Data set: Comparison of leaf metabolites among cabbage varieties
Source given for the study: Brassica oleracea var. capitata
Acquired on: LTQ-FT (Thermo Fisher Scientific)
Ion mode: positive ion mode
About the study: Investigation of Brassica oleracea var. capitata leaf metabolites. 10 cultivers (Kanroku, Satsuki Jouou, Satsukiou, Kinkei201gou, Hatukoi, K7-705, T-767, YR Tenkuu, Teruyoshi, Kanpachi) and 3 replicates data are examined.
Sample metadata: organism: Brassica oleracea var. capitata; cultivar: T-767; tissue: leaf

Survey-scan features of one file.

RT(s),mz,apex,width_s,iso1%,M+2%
1009,391.284,9.4e3,25,-,-
1009,469.338,6.3e3,25,-,-
1013,1118.763,7.2e3,15,-,-
1013,611.216,6.1e3,20,-,-
1015,811.918,3.0e4,179,-,-
1015,199.029,1.1e4,11,-,-
1020,625.275,1.5e4,16,-,-
1021,612.207,2.2e4,24,-,-
1021,300.195,7.3e3,7,-,-
1023,143.118,1.5e4,24,-,-
1023,223.584,1.4e4,24,-,-
1023,294.263,1.3e4,27,-,-
1023,811.904,1.2e4,27,-,-
1025,376.022,9.2e3,19,-,-
1025,172.133,7.5e3,14,-,-
1026,1495.730,1.7e4,298,-,-
1026,611.266,5.7e3,18,-,-
1031,249.206,2.1e4,14,-,-
1033,834.180,2.8e4,8,-,-
1033,498.169,2.7e4,8,-,-
1033,914.135,2.7e4,8,-,-
1033,449.055,2.2e4,9,-,-
1033,931.128,2.0e4,8,-,-
1033,198.185,1.4e4,10,-,-
1033,915.105,1.0e4,9,-,-
1033,483.135,9.4e3,14,-,-
1035,555.053,3.4e4,14,-,-
1035,1034.446,3.1e4,12,96,-
1035,931.160,2.4e4,9,-,-
1035,543.995,6.9e3,14,-,-
1037,948.209,1.9e4,9,-,-
1037,308.000,1.3e4,39,-,-
1037,369.094,8.2e3,8,-,-
1039,483.106,3.1e4,14,-,-
1039,381.035,2.2e4,30,-,-
1039,1074.368,1.7e4,19,-,-
1039,324.207,1.0e4,9,-,-
1043,198.185,1.0e4,13,-,-
1045,224.185,1.8e4,17,-,-
1045,199.029,9.8e3,13,-,-
1045,379.043,5.7e3,11,-,-
1047,382.029,1.8e4,34,-,-
1047,380.038,1.2e4,36,-,-
1050,376.022,5.9e3,20,-,-
1050,294.257,4.3e3,13,-,-
1052,549.181,2.5e4,9,-,-
1052,1120.651,7.6e3,13,-,-
1052,611.263,6.6e3,18,-,-
1054,381.035,2.4e4,15,-,-
1054,966.258,2.0e4,11,-,-
1054,198.185,1.3e4,41,-,-
1055,319.150,2.3e4,9,-,-
1055,236.186,8.4e3,15,-,-
1058,1125.683,1.5e4,29,-,-
1058,1123.596,4.4e3,11,-,-
1060,199.029,9.9e3,21,-,-
1060,811.439,9.3e3,30,-,-
1060,810.453,7.5e3,51,89,-
1062,143.118,1.2e4,24,-,-
1062,1121.732,1.1e4,37,-,-
1064,382.029,1.3e4,22,-,-
1064,239.212,5.5e3,22,-,-
1071,610.274,2.1e4,59,-,-
1071,818.912,1.8e4,35,-,-
1073,1147.755,1.8e4,37,-,-
1076,531.170,3.5e4,8,-,-
1076,549.181,1.6e4,11,-,-
1077,380.038,1.2e4,34,-,-
1077,613.211,7.6e3,16,-,-
1080,224.185,1.8e4,26,-,-
1080,172.133,6.8e3,15,-,-
1082,195.087,1.6e4,57,-,-
1082,811.903,1.3e4,50,-,-
1087,610.295,9.1e3,17,-,-
1088,1146.752,2.6e4,36,-,-
1088,404.153,1.6e4,8,-,-
1088,407.102,1.4e4,14,-,-
1090,382.029,2.1e4,18,-,-
1090,611.263,6.3e3,26,-,-
1092,818.412,1.6e4,81,-,-
1092,380.041,1.0e4,64,-,-
1094,386.047,2.1e4,8,-,-
1094,376.055,4.5e3,20,-,-
1096,641.269,1.3e4,72,-,-
1096,1101.733,6.6e3,14,-,-
1101,339.104,2.5e4,10,-,-
1101,811.400,2.3e4,72,-,-
1101,355.094,2.0e4,20,-,-
1101,339.100,1.8e4,8,-,-
1101,198.185,1.6e4,23,-,-
1101,143.118,1.3e4,44,-,-
1103,249.206,1.8e4,13,-,-
1103,195.087,1.2e4,7,-,-
1103,811.877,7.1e3,67,-,-
1103,609.236,6.2e3,16,-,-
1104,308.000,1.3e4,31,-,-
1104,540.593,5.5e3,17,-,-
1106,344.116,2.5e4,9,-,-
1108,551.351,1.7e4,27,-,-
1112,378.039,3.4e4,83,-,-
